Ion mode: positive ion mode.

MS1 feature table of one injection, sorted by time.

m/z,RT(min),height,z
666.228,5.80,2.3e1,-
635.289,5.81,4.9e1,-
580.135,5.82,7.5e1,-
719.217,5.83,3.9e1,-
1487.004,5.83,2.9e1,-
468.232,5.83,3.9e1,-
741.227,5.83,3.1e1,-
1478.683,5.85,4.0e1,-
113.965,5.86,6.1e1,-
141.962,5.86,4.0e1,-
121.027,5.89,3.4e1,-
329.987,5.89,6.3e1,-
130.969,5.89,4.8e1,-
237.958,5.89,4.7e1,-
139.039,5.90,6.5e1,-
775.210,5.90,6.5e1,-
1137.358,5.93,5.1e1,-
689.214,5.94,6.2e1,1
358.138,5.94,3.6e1,-
689.204,5.94,7.0e1,-
527.156,5.94,5.2e1,-
1467.166,5.94,4.5e1,-
801.220,5.95,2.8e1,-
717.189,5.95,2.2e1,-
1138.692,5.95,2.2e1,-
659.195,5.95,2.1e1,-
311.132,5.95,2.1e1,-
745.198,5.98,4.5e1,-
687.191,6.00,6.0e1,1
1469.499,6.00,3.8e1,-
141.960,6.01,3.1e1,-
186.960,6.01,2.8e1,-
631.171,6.04,6.8e1,-
130.967,6.04,5.1e1,-
653.149,6.05,2.9e1,-
353.086,6.07,4.1e1,-
827.260,6.08,2.8e1,-
681.183,6.08,2.6e1,-
527.159,6.10,5.6e1,-
761.197,6.10,3.8e1,-
186.957,6.10,3.0e1,-
331.084,6.11,6.0e1,-
671.197,6.11,8.1e1,-
186.961,6.12,3.3e1,-
629.135,6.13,6.4e1,1
509.150,6.13,2.1e1,-
711.189,6.14,5.4e1,1
817.231,6.14,3.2e1,-
393.081,6.14,2.2e1,-
111.983,6.15,2.3e1,-
128.952,6.18,4.9e1,-
1462.321,6.20,2.7e1,-
141.961,6.22,3.2e1,-
447.225,6.22,4.2e1,-
823.350,6.22,2.7e1,-
442.264,6.22,2.6e1,-
802.220,6.22,2.2e1,-
659.204,6.24,3.6e1,-
342.314,6.24,2.5e1,-
479.151,6.24,2.2e1,-
473.232,6.27,2.1e1,-
509.147,6.28,4.3e1,-
711.201,6.28,3.8e1,-
691.226,6.28,2.2e1,-
287.056,6.29,4.3e1,-
112.015,6.29,2.7e1,-
197.153,6.31,3.0e1,-
179.145,6.32,6.8e1,-
301.253,6.32,4.7e1,-
413.143,6.32,2.5e1,-
481.317,6.33,8.7e1,-
683.359,6.33,4.6e1,-
161.133,6.33,3.6e1,-
257.228,6.33,3.6e1,-
714.280,6.33,3.0e1,-
215.163,6.33,2.2e1,-
515.113,6.35,3.4e1,-
482.316,6.35,2.6e1,-
447.220,6.37,6.6e1,-
442.261,6.37,3.0e1,-
478.151,6.37,2.6e1,-
556.158,6.39,5.3e1,-
779.247,6.39,4.7e1,1
811.292,6.39,3.5e1,-
1582.468,6.39,3.2e1,-
799.260,6.39,2.6e1,-
547.294,6.40,7.9e1,-
810.278,6.40,6.7e1,-
778.229,6.40,6.6e1,-
556.151,6.40,5.9e1,-
825.295,6.40,5.2e1,-
1539.459,6.40,3.9e1,-
817.196,6.41,5.1e1,1
255.209,6.41,4.3e1,-
605.296,6.42,3.0e1,-
805.213,6.42,2.6e1,-
186.958,6.43,3.3e1,-
177.055,6.44,4.0e1,-
166.088,6.47,3.1e1,-
420.108,6.47,2.6e1,-
729.208,6.48,6.6e1,-
269.139,6.48,3.8e1,-
405.120,6.49,3.5e1,-
1464.021,6.51,2.3e1,-
779.247,6.53,3.0e1,-
186.960,6.54,3.9e1,-
112.017,6.55,2.8e1,-
128.952,6.55,5.4e1,-
141.962,6.56,3.1e1,-
567.314,6.61,4.2e1,-
729.370,6.61,2.3e1,-
535.286,6.62,2.8e1,-
764.402,6.62,2.1e1,-
315.232,6.63,5.5e1,-
550.314,6.63,2.5e1,-
128.950,6.64,4.6e1,-
800.292,6.64,3.8e1,-
186.956,6.64,3.6e1,-
549.305,6.66,7.1e1,-
301.253,6.67,2.6e1,-
141.961,6.70,3.5e1,-
843.221,6.73,2.4e1,-
821.226,6.76,2.6e1,-
557.169,6.77,2.7e1,-
285.172,6.79,2.2e1,-
111.983,6.80,2.5e1,-
331.083,6.80,2.3e1,-
141.961,6.82,4.4e1,-
115.965,6.82,2.2e1,-
112.015,6.86,3.1e1,-
186.959,6.87,3.6e1,-
1461.911,6.90,4.2e1,-
130.968,6.93,5.7e1,-
599.308,6.98,8.4e1,-
491.132,6.99,2.5e1,-
497.145,7.00,8.2e1,-
557.162,7.00,4.5e1,-
631.149,7.00,2.0e1,-
557.167,7.01,5.8e1,-
600.316,7.01,3.2e1,-
839.242,7.02,3.4e1,-
112.017,7.02,2.6e1,-
509.148,7.03,2.0e1,-
479.130,7.04,2.1e1,-
714.063,7.07,4.1e1,1
186.958,7.08,3.6e1,-
330.071,7.08,3.1e1,-
430.006,7.08,2.3e1,-
329.067,7.08,2.2e1,-
549.134,7.09,5.1e1,-
330.075,7.09,3.5e1,-
712.215,7.13,3.2e1,-
1092.502,7.14,2.0e1,-
383.156,7.15,8.7e1,1
505.357,7.15,3.7e1,-
311.225,7.15,3.3e1,-
257.195,7.15,5.1e1,-
177.130,7.15,4.6e1,-
301.070,7.15,4.3e1,-
307.086,7.15,4.3e1,-
353.227,7.15,2.9e1,-
159.120,7.15,2.7e1,-
266.062,7.16,7.0e1,-
715.378,7.16,5.8e1,1
346.261,7.16,2.7e1,-
141.958,7.16,2.7e1,-
692.355,7.16,2.5e1,-
374.291,7.17,6.2e1,-
557.165,7.17,4.5e1,1
360.274,7.17,4.3e1,-
213.151,7.17,3.2e1,-
149.134,7.18,6.3e1,-
133.103,7.18,2.5e1,-
159.118,7.19,3.8e1,-
277.203,7.19,2.9e1,-
266.059,7.20,8.5e1,-
387.146,7.20,2.5e1,-
497.145,7.22,7.7e1,-
297.221,7.22,3.1e1,-
659.143,7.26,3.8e1,-
112.016,7.26,3.1e1,-
128.955,7.27,5.1e1,-
549.134,7.27,3.3e1,-
141.960,7.27,3.1e1,-
111.983,7.29,2.2e1,-
113.965,7.38,6.1e1,1
130.967,7.39,5.5e1,-
110.018,7.42,2.0e1,-
141.962,7.43,3.3e1,-
401.178,7.44,3.8e1,-
112.015,7.44,3.1e1,-
238.066,7.49,3.5e1,-
186.957,7.50,3.8e1,-
283.068,7.50,2.9e1,-
285.068,7.50,2.1e1,-
141.958,7.51,3.1e1,-
186.960,7.52,3.7e1,-
147.118,7.53,6.1e1,-
285.062,7.53,2.3e1,-
612.296,7.55,6.2e1,-
615.304,7.55,2.3e1,-
165.128,7.57,7.2e1,-
366.150,7.57,6.8e1,-
719.404,7.57,6.5e1,-
376.308,7.57,5.7e1,-
613.302,7.57,4.2e1,-
369.202,7.57,2.8e1,-
385.167,7.58,8.0e1,-
177.127,7.58,4.9e1,-
507.368,7.58,4.5e1,1
683.471,7.59,7.3e1,-
355.231,7.59,2.6e1,-
712.407,7.59,2.4e1,-
307.090,7.59,8.7e1,1
213.149,7.59,4.3e1,-
296.229,7.61,7.6e1,-
367.156,7.62,2.5e1,-
720.407,7.62,2.3e1,-
141.963,7.63,2.7e1,-
151.113,7.63,2.3e1,-
278.224,7.64,4.9e1,-
159.119,7.64,4.6e1,-
713.407,7.64,2.1e1,-
1100.547,7.64,2.0e1,1
167.144,7.64,2.6e1,-
348.275,7.64,2.1e1,-
603.322,7.65,3.2e1,-
597.323,7.65,3.2e1,-
569.360,7.65,2.4e1,-
135.117,7.66,4.9e1,-
107.086,7.66,2.2e1,-
521.303,7.66,2.0e1,-
497.217,7.67,2.1e1,-
121.101,7.69,3.9e1,-
749.293,7.70,3.8e1,-
752.314,7.70,2.9e1,-
536.161,7.70,2.2e1,-
137.133,7.70,5.4e1,-
484.236,7.71,5.2e1,-
504.213,7.71,2.9e1,-
536.143,7.71,2.3e1,-
162.137,7.72,8.0e1,-
452.220,7.72,5.1e1,-
273.078,7.72,4.2e1,1
119.085,7.73,6.2e1,-
133.099,7.73,5.0e1,-
480.239,7.73,3.1e1,-
280.095,7.73,2.1e1,-
487.234,7.74,4.4e1,-
105.070,7.74,3.9e1,-
750.312,7.74,3.4e1,-
112.017,7.77,2.4e1,-
141.960,7.84,3.7e1,-
680.278,7.89,3.3e1,-
113.965,7.90,6.2e1,-
641.241,7.90,2.3e1,-
639.243,7.91,8.0e1,-
283.241,7.91,6.5e1,-
640.255,7.91,2.7e1,-
568.320,7.92,6.8e1,-
513.286,7.93,4.1e1,-
551.316,7.94,3.9e1,-
547.285,7.94,2.9e1,-
603.356,7.94,2.1e1,-
680.264,7.95,3.2e1,1
605.301,7.95,2.7e1,-
682.285,7.95,2.2e1,-
1461.303,7.96,2.1e1,-
569.320,7.97,2.1e1,-
608.309,7.97,5.8e1,-
299.240,7.97,3.4e1,-
485.289,7.97,2.9e1,-
684.273,7.97,2.0e1,-
505.277,7.98,3.7e1,-
257.227,7.99,7.2e1,-
602.353,8.00,4.6e1,-
640.246,8.00,2.6e1,-
605.288,8.00,2.1e1,-
568.329,8.01,5.9e1,-
636.224,8.01,2.8e1,-
141.961,8.06,3.9e1,-
149.026,8.12,2.1e1,-
110.018,8.13,2.1e1,-
141.964,8.14,3.8e1,-
115.963,8.18,2.0e1,-
141.960,8.19,3.9e1,-
130.968,8.30,5.8e1,-
186.959,8.30,4.3e1,-
547.292,8.39,2.3e1,-
141.959,8.45,3.8e1,-
1461.399,8.52,2.0e1,-
186.959,8.53,3.5e1,-
115.966,8.55,2.1e1,-
497.315,8.56,2.2e1,-
186.959,8.63,3.6e1,-
387.184,8.63,2.2e1,-
387.177,8.64,2.3e1,-
265.106,8.67,3.7e1,-
432.240,8.68,2.7e1,-
111.985,8.75,2.0e1,-
186.960,8.77,3.8e1,-
130.967,8.79,5.1e1,-
1461.443,8.81,2.2e1,-
139.991,8.89,2.2e1,-
186.956,8.92,3.1e1,-
111.984,8.93,2.1e1,-
288.290,8.94,2.3e1,-
141.961,8.96,4.1e1,-
275.203,8.97,3.0e1,-
434.244,9.02,2.6e1,-
489.109,9.05,2.0e1,-
267.123,9.07,7.9e1,-
281.102,9.07,5.5e1,-
487.096,9.07,3.0e1,-
147.067,9.07,2.3e1,-
475.257,9.07,2.9e1,-
475.247,9.08,3.2e1,-
467.240,9.09,3.1e1,-
791.377,9.11,3.2e1,1
791.386,9.12,3.5e1,1
489.239,9.12,2.5e1,-
115.967,9.12,2.1e1,-
486.102,9.13,4.8e1,-
488.260,9.14,2.8e1,-
475.254,9.15,3.6e1,-
288.289,9.16,4.7e1,-
826.266,9.16,2.9e1,-
411.161,9.16,2.8e1,-
321.041,9.17,2.1e1,-
425.140,9.17,6.7e1,-
281.105,9.17,4.7e1,-
405.217,9.17,3.5e1,-
366.042,9.17,2.0e1,-
425.135,9.18,5.4e1,1
466.224,9.19,7.6e1,-
147.064,9.19,2.3e1,-
790.383,9.20,7.7e1,-
419.229,9.20,5.7e1,-
389.185,9.20,5.7e1,-
475.249,9.20,2.8e1,-
488.253,9.20,2.3e1,-
288.293,9.24,5.7e1,-
258.245,9.26,2.9e1,-
141.961,9.31,3.7e1,-
115.965,9.31,2.3e1,-
139.988,9.32,2.1e1,-
130.967,9.33,4.7e1,-
113.965,9.41,5.6e1,-
100.510,9.45,2.2e1,-
141.960,9.47,4.1e1,-
186.958,9.51,4.2e1,-
110.018,9.54,2.9e1,-
111.985,9.54,2.1e1,-
139.989,9.56,2.4e1,-
186.957,9.61,3.1e1,-
128.953,9.62,4.4e1,-
100.508,9.67,2.4e1,-
944.098,9.71,2.7e1,1
953.102,9.72,2.9e1,-
186.958,9.72,3.2e1,-
953.299,9.73,3.1e1,-
1191.888,9.74,3.2e1,-
943.902,9.75,3.0e1,-
1180.127,9.75,2.8e1,-
944.704,9.75,2.3e1,-
944.112,9.76,2.6e1,-
1191.132,9.77,3.3e1,-
141.963,9.78,4.6e1,-
943.707,9.78,3.6e1,-
139.987,9.78,2.8e1,-
943.505,9.78,2.7e1,-
1191.629,9.79,3.4e1,-
1179.891,9.80,3.9e1,-
953.093,9.80,2.9e1,1
1180.386,9.80,2.0e1,-
953.298,9.81,3.4e1,-
943.694,9.81,2.8e1,-
946.890,9.81,2.1e1,-
1191.375,9.82,4.3e1,-
1191.872,9.82,2.7e1,-
1183.386,9.82,2.1e1,2
1179.382,9.83,4.9e1,2
953.498,9.83,3.1e1,-
943.490,9.83,2.5e1,-
944.502,9.83,2.5e1,1
947.908,9.83,2.1e1,-
1179.133,9.83,4.9e1,2
944.300,9.83,2.8e1,-
944.700,9.84,2.6e1,-
1191.119,9.84,2.1e1,-
1191.640,9.85,3.2e1,-
944.098,9.85,3.0e1,-
953.701,9.86,3.0e1,-
183.082,9.92,6.1e1,-
130.966,9.94,3.7e1,-
186.964,10.00,3.1e1,-
141.961,10.02,4.7e1,-
437.202,10.03,2.4e1,-
100.507,10.08,2.4e1,-
415.212,10.09,4.3e1,-
